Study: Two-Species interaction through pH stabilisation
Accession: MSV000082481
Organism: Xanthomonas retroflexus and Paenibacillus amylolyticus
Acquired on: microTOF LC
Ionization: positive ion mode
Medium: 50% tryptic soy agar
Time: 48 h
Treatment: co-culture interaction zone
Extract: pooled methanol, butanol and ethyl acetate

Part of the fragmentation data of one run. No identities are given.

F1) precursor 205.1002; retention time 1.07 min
S, over 50%: 118.075; 143.081
M, 15 to 50%: 91.064; 115.065; 117.069; 130.073; 132.089; 142.074; 144.088; 146.069; 170.068
W, up to 15%: 116.068; 119.078; 145.089; 147.073; 155.069; 159.099; 188.079

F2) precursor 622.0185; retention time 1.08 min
S, over 50%: 477.988; 540.006
M, 15 to 50%: 287.954; 331.957; 351.960; 393.976; 413.973; 455.986; 475.993; 541.007; 558.016
W, up to 15%: 269.940; 289.950; 291.939; 311.953; 353.961; 371.963; 373.967; 415.967; 457.985; 478.988

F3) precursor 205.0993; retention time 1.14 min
S, over 50%: 118.075; 143.081
M, 15 to 50%: 115.064; 117.069; 130.074; 132.090; 142.074; 144.088; 146.069; 170.069
W, up to 15%: 91.065; 103.065; 116.066; 119.079; 145.090; 147.072; 155.071; 159.100; 171.072; 188.079

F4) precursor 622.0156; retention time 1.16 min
S, over 50%: 540.008
M, 15 to 50%: 269.943; 331.962; 393.972; 413.977; 415.972; 455.986; 475.994; 477.987; 558.018
W, up to 15%: 229.930; 267.940; 287.951; 309.960; 329.966; 351.965; 457.986; 541.000

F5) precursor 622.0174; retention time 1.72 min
S, over 50%: 540.009
M, 15 to 50%: 289.947; 393.976; 413.979; 455.989; 475.995; 477.990; 541.012; 558.019
W, up to 15%: 204.980; 247.944; 267.948; 287.955; 290.935; 329.966; 331.958; 333.955; 351.964; 391.982; 395.974; 415.979; 457.984

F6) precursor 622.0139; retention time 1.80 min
S, over 50%: 540.007
M, 15 to 50%: 331.959; 393.971; 455.991; 475.991; 477.990; 558.017
W, up to 15%: 269.938; 274.939; 287.951; 289.952; 290.934; 309.959; 311.951; 351.965; 373.971; 395.975; 413.976; 415.975; 457.984; 478.978; 541.007

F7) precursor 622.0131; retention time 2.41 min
S, over 50%: 540.008
M, 15 to 50%: 171.086; 289.953; 331.957; 393.975; 413.981; 455.991; 475.995; 477.992; 558.019
W, up to 15%: 155.088; 244.132; 245.941; 269.943; 290.932; 300.125; 311.949; 341.184; 351.965; 353.958; 415.973; 457.987

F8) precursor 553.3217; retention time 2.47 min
S, over 50%: 244.137
M, 15 to 50%: 211.151
W, up to 15%: 147.085; 183.157; 227.110; 245.138

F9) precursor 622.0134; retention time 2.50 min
S, over 50%: 540.007
M, 15 to 50%: 143.090; 289.951; 331.955; 351.967; 393.973; 413.981; 455.990; 475.999; 477.990; 558.020
W, up to 15%: 129.112; 171.087; 189.094; 244.139; 269.942; 287.954; 290.933; 311.954; 415.977; 457.987; 541.002

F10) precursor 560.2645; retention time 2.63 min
S, over 50%: 245.120
M, 15 to 50%: 169.106
W, up to 15%: 120.092; 141.112; 155.093; 217.137; 246.123; 298.160; 316.168; 392.185

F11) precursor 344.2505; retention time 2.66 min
S, over 50%: 199.187
M, 15 to 50%: 231.178
W, up to 15%: 86.106; 110.083; 185.170; 200.192; 227.180; 229.160; 232.177

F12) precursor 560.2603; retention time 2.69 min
S, over 50%: 245.120
M, 15 to 50%: 169.106
W, up to 15%: 120.092; 129.110; 141.111; 155.087; 171.083; 197.127; 199.185; 213.166; 217.133; 218.139; 219.140; 244.138; 246.123; 298.158; 316.170; 392.184

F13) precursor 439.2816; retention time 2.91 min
S, over 50%: 229.161; 326.211
M, 15 to 50%: 183.156; 211.151
W, up to 15%: 98.072; 116.083; 126.064; 230.165; 327.215

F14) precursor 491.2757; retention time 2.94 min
S, over 50%: 229.161
M, 15 to 50%: 136.085; 235.150; 245.135
W, up to 15%: 230.164; 246.137

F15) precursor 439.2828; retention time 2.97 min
S, over 50%: 229.161; 326.211
M, 15 to 50%: 183.156; 211.151
W, up to 15%: 126.065; 212.153; 230.164; 327.214

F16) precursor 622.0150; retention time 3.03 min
S, over 50%: 540.010
M, 15 to 50%: 331.959; 393.973; 455.989; 475.996; 477.989; 558.017
W, up to 15%: 183.155; 189.096; 197.137; 269.941; 274.942; 279.137; 289.952; 291.943; 311.954; 351.962; 411.976; 413.978; 415.976; 457.985; 541.008

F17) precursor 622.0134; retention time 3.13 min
S, over 50%: 540.009
M, 15 to 50%: 229.160; 287.953; 289.947; 331.958; 351.963; 393.975; 413.978; 415.973; 455.991; 475.996; 477.990; 541.010; 558.018
W, up to 15%: 171.090; 189.090; 261.164; 267.947; 269.946; 291.945; 311.957; 333.956

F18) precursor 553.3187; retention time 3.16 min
S, over 50%: 229.160; 326.210
M, 15 to 50%: 200.146; 327.214
W, up to 15%: 167.127; 171.091; 195.116; 211.144; 213.131; 230.165; 247.112; 263.143

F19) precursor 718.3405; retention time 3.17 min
S, over 50%: 244.136; 341.186
M, 15 to 50%: 342.189
W, up to 15%: 120.091; 147.085; 203.127; 217.140; 227.109; 231.122; 245.136; 324.158; 328.171; 378.189; 404.164; 488.249

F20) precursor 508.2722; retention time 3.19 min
S, over 50%: 136.086; 229.160
M, 15 to 50%: 155.092; 183.156; 217.140; 230.165; 244.171; 249.164; 252.141; 337.228; 365.222
W, up to 15%: 119.061; 120.091; 127.097; 226.162; 233.138; 240.176; 245.144; 261.132; 302.164; 338.228; 366.229

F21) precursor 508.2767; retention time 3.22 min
S, over 50%: 229.160; 337.227
M, 15 to 50%: 136.086; 155.091; 183.156; 217.141; 230.164; 233.135; 244.173; 252.140; 365.224
W, up to 15%: 120.092; 127.097; 129.114; 147.121; 226.162; 240.179; 245.140; 249.166; 261.131; 304.695; 338.228

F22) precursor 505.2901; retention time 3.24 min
S, over 50%: 229.161
M, 15 to 50%: 136.085; 155.090; 183.156; 217.141; 230.165; 244.171; 337.227; 365.221
W, up to 15%: 120.090; 129.111; 147.122; 226.162; 233.134; 240.178; 245.138; 249.165; 252.142; 261.132; 302.170; 304.701; 338.229

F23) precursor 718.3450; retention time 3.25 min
S, over 50%: 244.135; 341.185
M, 15 to 50%: 342.188
W, up to 15%: 120.090; 147.085; 155.123; 203.128; 217.139; 231.122; 245.137; 324.162; 488.249

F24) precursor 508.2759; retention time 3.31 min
S, over 50%: 155.089; 217.140; 244.171; 337.226; 365.221
M, 15 to 50%: 120.091; 136.085; 183.156; 233.134; 240.176; 245.140; 252.139; 261.129; 304.697; 338.231
W, up to 15%: 127.094; 147.122; 218.142; 226.160; 366.223; 399.202; 484.291

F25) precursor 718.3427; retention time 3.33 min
S, over 50%: 341.186
M, 15 to 50%: 244.135; 342.188
W, up to 15%: 120.091; 147.085; 203.128; 217.140; 231.121; 245.135; 488.250

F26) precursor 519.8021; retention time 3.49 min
S, over 50%: 127.096; 155.091; 185.171; 410.253
M, 15 to 50%: 116.081; 169.137; 186.175; 197.119; 213.166; 217.139; 226.159; 240.164; 254.158; 302.155; 313.696; 314.198; 336.209; 342.210; 382.259; 393.225; 411.260; 467.271

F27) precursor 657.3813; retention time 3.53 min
S, over 50%: 263.145; 360.196
M, 15 to 50%: 361.198
W, up to 15%: 171.158; 197.136; 199.151; 264.148

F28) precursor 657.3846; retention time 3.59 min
S, over 50%: 263.144; 360.195
M, 15 to 50%: 361.197
W, up to 15%: 171.156; 197.134; 199.150; 264.147

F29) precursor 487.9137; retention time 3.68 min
S, over 50%: 116.081; 129.112; 217.140; 226.161; 227.112
M, 15 to 50%: 120.091; 136.085; 169.142; 195.120; 197.134; 213.128; 240.141; 241.126; 245.135; 258.150; 371.196; 376.174; 389.200
W, up to 15%: 181.137; 209.101; 261.119; 355.199

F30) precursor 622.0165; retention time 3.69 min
S, over 50%: 540.005
M, 15 to 50%: 189.093; 233.170; 261.163; 318.184; 331.959; 351.961; 393.973; 413.980; 415.977; 455.990; 475.997; 477.990; 558.020
W, up to 15%: 120.091; 269.946; 289.948; 290.936; 319.191; 336.162; 353.955; 416.963

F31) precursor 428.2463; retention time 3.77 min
S, over 50%: 298.183
M, 15 to 50%: 169.142; 171.123; 197.135; 199.115; 263.144; 280.173; 296.202; 299.183; 369.255; 397.247; 398.249
W, up to 15%: 155.092; 181.108; 198.139; 200.118; 236.147; 264.147; 281.177; 360.194; 379.239; 395.264

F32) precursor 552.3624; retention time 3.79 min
S, over 50%: 229.161
M, 15 to 50%: 183.156; 211.151
W, up to 15%: 212.154; 230.163; 306.223; 324.231; 342.243; 439.293

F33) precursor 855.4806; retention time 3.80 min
S, over 50%: 360.195
M, 15 to 50%: 263.145; 298.182; 361.198; 397.247; 496.313
W, up to 15%: 197.136; 199.118; 264.148; 280.171; 296.202; 299.184; 369.254; 395.266; 398.249; 459.261; 468.320; 478.303; 497.316

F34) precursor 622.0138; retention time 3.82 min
S, over 50%: 540.006
M, 15 to 50%: 189.091; 331.957; 351.966; 393.970; 413.976; 415.972; 455.992; 475.995; 477.989; 541.009; 558.014
W, up to 15%: 120.092; 233.170; 245.942; 274.940; 287.957; 289.949; 318.180; 329.961; 353.956; 457.983

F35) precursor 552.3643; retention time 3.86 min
S, over 50%: 229.162
M, 15 to 50%: 183.157; 211.152
W, up to 15%: 212.154; 230.165; 306.223; 324.233; 342.242

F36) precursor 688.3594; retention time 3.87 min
S, over 50%: 169.141; 338.139; 409.210; 437.205
M, 15 to 50%: 155.091; 197.135; 241.089; 339.141
W, up to 15%: 116.081; 127.096; 170.144; 255.106; 263.142; 302.155; 310.209; 336.201; 367.236; 385.227; 410.230; 438.209; 573.315; 683.396

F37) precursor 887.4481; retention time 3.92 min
S, over 50%: 337.228; 365.224; 480.284
M, 15 to 50%: 155.090; 183.157; 233.133; 245.134; 252.140; 261.130; 366.222; 481.284
W, up to 15%: 136.083; 211.152; 240.176; 268.169; 326.209; 338.230; 408.193; 505.244; 512.287; 627.351; 772.406

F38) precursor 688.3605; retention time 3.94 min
S, over 50%: 169.141; 338.139; 409.210; 437.204
M, 15 to 50%: 155.092; 197.136; 339.142; 410.226; 438.205
W, up to 15%: 116.081; 170.145; 241.090; 245.136; 255.103; 302.156; 310.213; 336.203; 367.237; 385.224; 393.227; 573.317; 683.396

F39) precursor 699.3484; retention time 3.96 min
S, over 50%: 169.141; 338.136; 409.212; 437.204; 579.325; 579.832
M, 15 to 50%: 116.082; 155.089; 170.142; 195.084; 197.135; 226.157; 229.157; 241.091; 263.143; 438.211; 439.203; 530.803; 627.842; 628.341; 650.841; 651.345

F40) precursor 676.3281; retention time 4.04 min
S, over 50%: 263.145
M, 15 to 50%: 217.139; 226.160; 264.148; 376.171
W, up to 15%: 120.091; 129.112; 169.141; 181.106; 201.111; 209.101; 229.109; 245.136; 261.129; 326.174; 328.171; 377.173; 389.218; 431.212; 466.756; 585.333; 588.300

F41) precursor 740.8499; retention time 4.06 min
S, over 50%: 263.143
M, 15 to 50%: 217.139; 226.161; 233.103; 245.131; 264.149
W, up to 15%: 129.112; 166.093; 167.093; 185.099; 209.100; 218.147; 227.169; 261.099; 326.175; 360.195; 374.181; 389.224; 470.280; 512.282; 686.387; 714.383

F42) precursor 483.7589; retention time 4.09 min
S, over 50%: 169.141; 197.135; 263.144; 296.201
M, 15 to 50%: 140.080; 264.145; 292.132; 310.146; 360.194; 381.216; 393.252; 395.268; 409.212
W, up to 15%: 184.146; 185.101; 198.138; 294.185; 297.205; 361.198; 367.273; 396.270; 410.212

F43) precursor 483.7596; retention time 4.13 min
S, over 50%: 169.141; 197.137; 263.144; 296.202
M, 15 to 50%: 264.146; 292.134; 310.144; 360.194; 381.216; 393.254; 395.268; 409.212
W, up to 15%: 140.080; 171.156; 294.185; 297.205; 361.198; 367.274; 382.218; 394.249; 396.269; 410.216

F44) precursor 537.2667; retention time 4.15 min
S, over 50%: 226.160; 263.144
M, 15 to 50%: 120.092; 129.112; 136.086; 169.141; 197.137; 217.140; 240.141; 245.136; 258.149; 306.221; 326.173; 371.195; 389.201
W, up to 15%: 181.132; 195.119; 241.126; 261.124; 264.147; 355.206; 361.223

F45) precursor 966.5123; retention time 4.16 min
S, over 50%: 360.196
M, 15 to 50%: 263.145; 361.200; 409.212; 508.280
W, up to 15%: 169.142; 310.144; 381.216; 410.216; 480.287; 509.283

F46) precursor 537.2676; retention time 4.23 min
S, over 50%: 226.159; 263.145
M, 15 to 50%: 129.112; 169.141; 217.140; 240.142; 245.133; 264.147; 326.173; 389.197
W, up to 15%: 115.096; 120.092; 136.085; 181.110; 197.135; 209.100; 241.131; 258.149; 306.222; 355.203; 361.223; 371.185

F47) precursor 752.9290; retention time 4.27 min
S, over 50%: 263.144; 360.195
M, 15 to 50%: 361.199
W, up to 15%: 195.120; 197.135; 211.151; 264.147; 308.202; 409.244; 537.301; 638.350

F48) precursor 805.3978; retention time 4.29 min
S, over 50%: 263.144
M, 15 to 50%: 226.162; 264.148; 360.195; 389.194
W, up to 15%: 129.111; 166.093; 169.141; 209.102; 215.129; 217.137; 227.115; 318.151; 326.178; 361.202; 371.183; 374.172; 392.182; 449.237; 633.322

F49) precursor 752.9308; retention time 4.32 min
S, over 50%: 263.144; 360.195
M, 15 to 50%: 361.198
W, up to 15%: 126.064; 183.156; 195.119; 211.151; 264.148; 308.200; 409.249; 638.350

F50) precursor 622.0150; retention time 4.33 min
S, over 50%: 540.007
M, 15 to 50%: 269.941; 289.949; 331.958; 393.974; 413.980; 455.991; 457.988; 475.997; 477.990; 558.015
W, up to 15%: 126.000; 267.946; 287.953; 290.933; 349.970; 351.959; 353.955; 371.972; 373.967; 415.975; 541.006

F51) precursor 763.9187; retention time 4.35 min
S, over 50%: 360.194
M, 15 to 50%: 211.151; 263.144; 361.196
W, up to 15%: 126.063; 183.157; 195.117; 264.147; 308.200; 382.178; 527.795; 707.402; 707.896; 708.397

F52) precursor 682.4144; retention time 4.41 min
S, over 50%: 185.172; 211.152; 213.166; 231.178; 404.729; 510.806; 511.309
M, 15 to 50%: 155.090; 183.157; 324.232; 376.219; 405.236; 412.747; 441.307; 447.272; 448.283; 454.265; 461.272; 461.774; 462.279; 496.808; 503.815

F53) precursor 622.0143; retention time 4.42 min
S, over 50%: 540.006
M, 15 to 50%: 331.956; 393.971; 413.976; 415.975; 455.990; 475.998; 477.990; 558.017
W, up to 15%: 245.943; 269.941; 287.958; 289.948; 290.927; 291.942; 311.953; 349.961; 351.968; 373.975; 391.976; 478.982; 541.007

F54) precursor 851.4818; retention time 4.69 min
S, over 50%: 338.139; 409.212; 437.205
M, 15 to 50%: 169.141; 183.157; 211.151; 231.178; 324.234; 438.208; 441.311; 550.289
W, up to 15%: 197.135; 339.140; 410.217; 442.314; 461.273; 510.809; 517.816; 522.292; 607.312; 616.850; 711.394

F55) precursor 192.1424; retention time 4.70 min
S, over 50%: 91.064; 119.059
M, 15 to 50%: 118.075
W, up to 15%: 92.068; 120.063; 192.146

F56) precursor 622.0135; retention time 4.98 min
S, over 50%: 540.006
M, 15 to 50%: 331.959; 393.973; 455.990; 475.994; 477.989; 558.021
W, up to 15%: 243.949; 245.947; 274.937; 289.954; 291.942; 309.957; 311.951; 329.966; 333.957; 351.977; 352.955; 413.980; 415.975; 476.996; 541.002

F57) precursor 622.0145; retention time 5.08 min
S, over 50%: 540.008
M, 15 to 50%: 351.962; 393.972; 413.983; 455.988; 475.993; 477.990; 558.016
W, up to 15%: 245.946; 267.946; 269.942; 274.938; 287.954; 290.929; 292.930; 329.959; 331.959; 353.965; 395.962; 415.975; 457.980; 541.011

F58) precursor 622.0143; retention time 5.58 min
S, over 50%: 540.008
M, 15 to 50%: 331.958; 393.974; 413.977; 415.977; 455.987; 475.996; 477.991; 558.016
W, up to 15%: 229.928; 267.944; 269.939; 289.953; 291.945; 309.958; 333.949; 351.967; 352.950; 353.955; 373.971; 391.979; 541.011

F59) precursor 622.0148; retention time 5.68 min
S, over 50%: 540.006
M, 15 to 50%: 331.956; 393.972; 413.978; 415.977; 455.991; 475.991; 477.990; 558.018
W, up to 15%: 250.917; 267.947; 269.941; 287.954; 289.951; 290.939; 291.939; 309.955; 351.964; 371.966; 373.972; 395.965; 541.004

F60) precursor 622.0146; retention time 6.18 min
S, over 50%: 540.008
M, 15 to 50%: 269.943; 331.959; 351.961; 393.975; 413.976; 455.991; 475.997; 477.988; 558.018
W, up to 15%: 245.942; 247.938; 274.940; 288.932; 289.952; 290.934; 329.971; 333.955; 373.967; 415.979; 416.964; 541.009
